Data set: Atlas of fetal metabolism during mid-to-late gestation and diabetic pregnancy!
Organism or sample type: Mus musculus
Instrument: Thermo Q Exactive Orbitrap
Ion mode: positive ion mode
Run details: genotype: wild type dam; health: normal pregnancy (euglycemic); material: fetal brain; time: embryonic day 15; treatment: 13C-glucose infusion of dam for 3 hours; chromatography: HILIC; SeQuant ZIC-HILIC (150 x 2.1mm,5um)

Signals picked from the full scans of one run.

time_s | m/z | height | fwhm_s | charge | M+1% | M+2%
1564 | 171.088 | 1.0e4 | 54 | - | - | -
1564 | 171.122 | 6.2e3 | 21 | - | - | -
1564 | 239.041 | 4.3e3 | 65 | - | - | -
1564 | 104.043 | 4.3e3 | 47 | - | - | -
1568 | 171.104 | 6.2e3 | 61 | - | - | -
1568 | 143.070 | 4.2e3 | 47 | - | - | -
1568 | 167.081 | 4.2e3 | 155 | - | - | -
1568 | 140.070 | 4.1e3 | 129 | - | - | -
1568 | 204.086 | 3.9e3 | 123 | - | - | -
1568 | 198.149 | 3.9e3 | 22 | - | - | -
1571 | 171.105 | 6.3e3 | 96 | - | - | -
1571 | 164.136 | 4.6e3 | 65 | - | - | -
1571 | 82.053 | 4.1e3 | 43 | - | - | -
1571 | 170.081 | 3.9e3 | 76 | - | - | -
1571 | 224.128 | 3.7e3 | 40 | - | - | -
1575 | 174.185 | 6.3e3 | 40 | - | - | -
1575 | 380.336 | 4.5e3 | 76 | - | - | -
1575 | 285.180 | 4.4e3 | 79 | - | - | -
1575 | 179.106 | 4.2e3 | 162 | - | - | -
1575 | 209.153 | 4.1e3 | 36 | - | - | -
1575 | 333.188 | 4.1e3 | 68 | - | - | -
1578 | 186.221 | 3.8e4 | 136 | - | - | -
1578 | 214.216 | 5.8e3 | 43 | - | - | -
1578 | 231.158 | 4.3e3 | 201 | - | - | -
1578 | 324.143 | 4.3e3 | 93 | - | - | -
1578 | 153.050 | 4.1e3 | 89 | - | - | -
1578 | 159.065 | 3.6e3 | 29 | - | - | -
1582 | 171.120 | 8.6e3 | 89 | - | - | -
1582 | 200.237 | 8.4e3 | 94 | - | - | -
1582 | 213.195 | 7.5e3 | 71 | - | - | -
1582 | 319.165 | 4.4e3 | 144 | - | - | -
1582 | 226.159 | 4.0e3 | 50 | - | - | -
1582 | 242.138 | 3.8e3 | 68 | - | - | -
1589 | 158.190 | 3.3e4 | 64 | - | - | -
1593 | 187.225 | 5.6e3 | 86 | - | - | -
1593 | 247.226 | 4.3e3 | 194 | - | - | -
1593 | 166.050 | 3.8e3 | 39 | - | - | -
1593 | 139.075 | 3.7e3 | 75 | - | - | -
1596 | 212.011 | 4.2e4 | 43 | - | - | -
1596 | 141.066 | 3.7e3 | 43 | - | - | -
1600 | 241.179 | 3.6e3 | 82 | - | - | -
1604 | 194.154 | 5.4e3 | 43 | - | - | -
1604 | 306.299 | 4.3e3 | 29 | - | - | -
1604 | 138.091 | 3.8e3 | 212 | - | - | -
1607 | 343.205 | 4.7e3 | 230 | - | - | -
1607 | 331.185 | 4.4e3 | 129 | - | - | -
1607 | 82.053 | 4.3e3 | 67 | - | - | -
1607 | 192.138 | 4.1e3 | 79 | - | - | -
1607 | 251.127 | 3.7e3 | 46 | - | - | -
1610 | 123.117 | 3.9e3 | 35 | - | - | -
1614 | 171.090 | 8.9e3 | 32 | - | - | -
1614 | 422.183 | 4.1e3 | 100 | - | - | -
1618 | 212.063 | 3.6e4 | 18 | - | - | -
1618 | 538.011 | 4.0e3 | 71 | - | - | -
1621 | 212.115 | 7.0e3 | 81 | - | - | -
1621 | 331.172 | 4.8e3 | 53 | - | - | -
1621 | 265.166 | 4.7e3 | 215 | - | - | -
1621 | 316.283 | 4.6e3 | 39 | - | - | -
1621 | 194.129 | 4.4e3 | 78 | - | - | -
1625 | 178.115 | 4.2e3 | 110 | - | - | -
1625 | 113.060 | 4.1e3 | 60 | - | - | -
1628 | 278.083 | 4.5e3 | 60 | - | - | -
1628 | 258.206 | 4.5e3 | 46 | - | - | -
1628 | 319.165 | 4.5e3 | 50 | - | - | -
1632 | 380.336 | 4.4e3 | 49 | - | - | -
1632 | 177.086 | 4.2e3 | 24 | - | - | -
1632 | 240.135 | 4.2e3 | 157 | - | - | -
1632 | 152.070 | 4.1e3 | 28 | - | - | -
1635 | 268.103 | 4.1e3 | 17 | - | - | -
1639 | 570.456 | 3.9e3 | 35 | - | - | -
1642 | 154.990 | 1.4e4 | 28 | - | - | -
1642 | 216.232 | 3.7e3 | 42 | - | - | -
1646 | 294.133 | 4.2e3 | 117 | - | - | -
1646 | 239.042 | 4.1e3 | 21 | - | - | -
1646 | 167.081 | 4.1e3 | 25 | - | - | -
1649 | 212.014 | 4.7e4 | 31 | - | - | -
1653 | 104.100 | 6.3e3 | 32 | - | - | -
1653 | 119.086 | 3.8e3 | 28 | - | - | -
1656 | 212.128 | 4.8e4 | 77 | - | - | -
1656 | 239.178 | 3.8e3 | 45 | - | - | -
1660 | 241.263 | 3.9e3 | 14 | - | - | -
1663 | 212.052 | 1.3e4 | 124 | - | - | -
1667 | 212.174 | 3.0e4 | 18 | - | - | -
1670 | 212.014 | 4.2e4 | 17 | - | - | -
1670 | 212.131 | 2.4e4 | 17 | - | - | -
